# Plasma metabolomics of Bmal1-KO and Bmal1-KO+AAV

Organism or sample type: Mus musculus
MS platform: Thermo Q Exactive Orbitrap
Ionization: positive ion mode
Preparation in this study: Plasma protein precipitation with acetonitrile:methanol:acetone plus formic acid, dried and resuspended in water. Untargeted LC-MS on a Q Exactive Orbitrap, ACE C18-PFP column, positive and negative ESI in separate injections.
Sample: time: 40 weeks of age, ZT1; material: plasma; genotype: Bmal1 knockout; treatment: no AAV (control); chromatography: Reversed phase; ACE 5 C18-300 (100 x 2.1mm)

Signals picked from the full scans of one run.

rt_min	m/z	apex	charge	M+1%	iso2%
11.47	225.111	1.5e5	1	14	-
11.50	167.012	5.7e5	-	-	-
11.50	228.231	6.1e5	1	15	-
11.50	376.200	1.0e5	1	26	-
11.50	252.158	1.7e5	1	16	-
11.52	104.107	1.2e5	-	-	-
11.52	81.521	4.3e5	-	-	-
11.54	225.196	1.5e5	1	15	-
11.54	215.164	4.3e5	1	13	-
11.55	239.163	2.6e5	1	15	-
11.55	261.145	1.1e5	-	-	-
11.55	229.121	3.8e5	1	18	-
11.56	143.547	4.4e5	-	-	-
11.56	553.242	1.0e5	-	-	-
11.57	154.033	7.4e5	-	-	-
11.57	207.054	4.3e5	-	-	-
11.57	304.094	3.4e5	1	18	-
11.57	185.059	2.5e5	-	-	-
11.57	326.075	1.9e5	-	-	-
11.57	145.064	1.7e5	-	-	-
11.57	152.551	1.6e5	-	-	-
11.57	79.054	1.5e5	-	-	-
11.57	157.553	1.3e5	-	-	-
11.57	104.062	1.2e5	-	-	-
11.57	553.247	1.1e5	-	-	-
11.57	204.138	1.1e5	-	-	-
11.57	145.028	9.0e5	-	-	-
11.57	107.049	4.8e5	1	8	-
11.57	91.054	3.7e5	-	-	-
11.57	862.346	3.7e5	1	45	-
11.57	333.583	2.3e5	-	-	-
11.57	591.207	2.3e5	1	27	-
11.57	181.121	2.2e5	-	-	-
11.57	884.328	2.0e5	1	56	-
11.57	856.328	1.4e5	1	45	-
11.57	145.562	1.3e5	-	-	-
11.57	597.214	9.2e5	1	31	7
11.57	190.085	8.4e5	1	15	-
11.57	144.563	5.5e5	-	-	-
11.57	192.065	5.0e5	-	-	-
11.57	253.142	3.9e5	1	20	-
11.57	834.344	2.8e5	1	47	-
11.57	207.112	2.4e5	-	-	-
11.57	121.078	2.3e5	-	-	-
11.57	451.163	1.8e5	-	-	-
11.57	840.356	1.7e5	1	55	-
11.57	569.214	1.6e5	-	-	-
11.57	223.096	1.4e5	-	-	-
11.57	361.614	1.4e5	-	-	-
11.57	901.349	1.3e5	-	-	-
11.57	183.080	1.2e5	-	-	-
11.57	249.562	1.1e5	-	-	-
11.57	205.572	1.0e5	-	-	-
11.58	77.039	4.5e5	-	-	-
11.58	81.521	4.4e5	-	-	-
11.58	148.076	3.6e5	1	9	-
11.58	156.071	3.0e5	2	32	-
11.58	229.048	2.8e5	-	-	-
11.58	135.558	2.2e5	-	-	-
11.58	290.125	1.6e5	-	-	-
11.58	154.535	1.5e5	-	-	-
11.58	531.267	1.4e5	-	-	-
11.58	289.048	1.2e5	-	-	-
11.58	207.555	1.2e5	-	-	-
11.58	818.368	1.0e5	-	-	-
11.58	232.057	5.3e5	-	-	-
11.58	923.337	1.1e5	-	-	-
11.58	132.052	1.8e5	-	-	-
11.58	145.529	1.6e5	-	-	-
11.58	873.356	1.1e5	1	42	-
11.59	636.225	3.0e5	1	37	-
11.59	150.062	2.4e5	-	-	-
11.59	74.024	1.2e5	-	-	-
11.59	118.065	7.4e5	1	10	-
11.59	187.086	5.4e5	-	-	-
11.59	349.111	1.9e5	-	-	-
11.59	220.182	1.4e5	-	-	-
11.59	609.289	1.4e5	1	44	-
11.60	343.104	8.9e5	1	19	14
11.60	653.253	4.0e5	1	40	-
11.60	144.081	3.6e5	1	18	-
11.60	117.057	1.9e5	1	13	-
11.60	631.271	5.4e5	1	32	-
11.60	132.081	4.7e5	1	13	-
11.60	271.068	2.8e5	-	-	-
11.60	164.534	2.5e5	-	-	-
11.60	203.081	2.2e5	-	-	-
11.60	592.259	2.2e5	1	40	-
11.60	304.140	1.5e5	-	-	-
11.60	170.059	1.4e5	-	-	-
11.60	70.013	1.3e5	-	-	-
11.60	151.544	1.3e5	-	-	-
11.60	675.234	1.2e5	1	26	-
11.60	248.553	1.1e5	-	-	-
11.60	279.092	8.7e5	1	21	-
11.60	132.038	2.0e5	-	-	-
11.60	79.018	1.8e5	-	-	-
11.60	226.560	1.3e5	-	-	-
11.61	350.206	4.7e5	1	24	-
11.61	147.068	2.0e5	-	-	-
11.61	163.052	1.6e5	-	-	-
11.62	244.190	1.2e5	-	-	-
11.62	115.112	1.6e5	-	-	-
11.62	81.521	3.7e5	-	-	-
11.64	227.163	3.4e5	1	15	-
11.64	172.169	1.6e5	-	-	-
11.64	343.295	1.2e5	1	25	-
11.65	82.538	5.5e5	-	-	-
11.65	245.174	4.1e5	1	13	-
11.65	143.997	1.1e5	-	-	-
11.66	167.143	2.8e5	1	13	-
11.66	207.135	2.0e5	1	12	-
11.66	195.138	1.6e5	1	15	-
11.67	185.153	5.4e5	1	13	-
11.67	251.127	1.7e5	1	17	-
11.68	81.521	3.9e5	-	-	-
11.68	91.028	1.1e5	-	-	-
11.69	151.075	4.4e5	1	9	-
11.69	156.042	4.4e5	-	-	-
11.74	81.521	4.0e5	-	-	-
11.74	502.292	1.4e5	1	31	-
11.76	122.547	8.9e5	-	-	-
11.76	81.521	4.4e5	-	-	-
11.76	114.558	1.1e5	-	-	-
11.77	137.132	9.5e5	1	10	-
11.77	81.070	2.9e5	1	7	-
11.77	183.138	1.8e5	1	13	-
11.78	295.225	2.1e5	1	19	-
11.78	257.174	1.2e5	1	18	-
11.79	81.521	4.3e5	-	-	-
11.79	145.122	4.2e5	1	10	-
11.79	73.065	2.6e5	-	-	-
11.80	289.236	4.1e5	1	17	-
11.80	331.247	5.3e5	1	19	-
11.80	353.229	1.6e5	1	21	-
11.80	313.236	1.6e5	1	22	-
11.80	157.083	1.1e5	-	-	-
11.80	73.532	1.1e5	-	-	-
11.80	165.091	1.1e5	-	-	-
11.80	239.088	1.1e5	-	-	-
11.81	255.158	3.1e5	1	15	-
11.81	272.185	1.2e5	1	16	-
11.81	189.054	1.1e5	-	-	-
11.81	300.198	4.1e5	1	20	4
11.83	473.325	1.6e5	1	32	-
11.84	225.148	1.9e5	1	13	-
11.84	213.148	1.4e5	1	14	-
11.86	81.521	4.3e5	-	-	-
11.87	104.107	5.2e5	1	5	-
11.87	560.333	3.0e5	1	29	9
11.88	584.333	1.8e5	1	32	-
11.90	447.309	1.1e5	1	30	-
11.91	81.521	3.9e5	-	-	-
11.91	254.173	1.0e5	1	14	-
11.94	245.117	1.9e5	1	18	-
11.94	237.148	1.2e5	1	14	-
11.95	81.521	4.4e5	-	-	-
11.95	95.044	2.2e5	-	-	-
11.95	378.239	1.8e5	1	21	-
11.96	113.060	2.6e5	-	-	-
11.96	309.130	1.7e5	1	18	-
11.96	81.521	4.0e5	-	-	-
11.96	304.175	2.8e5	1	17	-
11.99	94.546	1.8e5	-	-	-
11.99	471.346	1.4e5	1	32	-
11.99	201.184	1.1e5	-	-	-
12.00	199.169	7.4e5	1	13	-
12.00	100.011	1.1e5	-	-	-
12.03	81.521	4.7e5	-	-	-
12.04	214.089	3.1e5	1	12	4
12.05	325.273	1.3e5	1	20	-
12.05	365.265	1.5e5	1	19	-
12.06	167.106	1.3e5	1	10	-
12.06	121.101	1.5e5	1	11	-
12.09	367.331	5.3e5	1	23	-
12.09	102.536	3.8e5	-	-	-
12.09	389.313	1.3e5	1	23	-
12.09	177.127	1.1e5	1	14	-
12.10	81.521	4.3e5	-	-	-
12.10	267.158	1.1e5	-	-	-
12.12	296.255	7.4e5	1	19	-
12.12	139.111	4.5e5	-	-	-
12.12	229.179	3.0e5	1	13	-
12.12	211.132	1.3e5	1	13	-
12.13	259.190	4.3e5	1	15	-
12.13	241.179	2.1e5	1	17	-
12.14	169.158	7.4e5	1	13	-
12.14	104.030	1.0e5	-	-	-
12.15	172.169	1.8e5	1	12	-
12.16	81.521	4.1e5	-	-	-
12.17	155.143	1.5e5	1	13	-
12.19	425.135	7.6e5	1	25	10
12.19	432.237	3.5e5	1	25	-
12.19	253.143	2.2e5	1	16	-
12.19	404.206	7.5e5	1	26	4
12.19	105.070	1.1e5	-	-	-
12.24	290.268	6.1e5	1	19	-
12.24	209.189	1.5e5	1	15	-
12.24	229.179	1.4e5	-	-	-
12.25	181.085	2.5e5	1	10	-
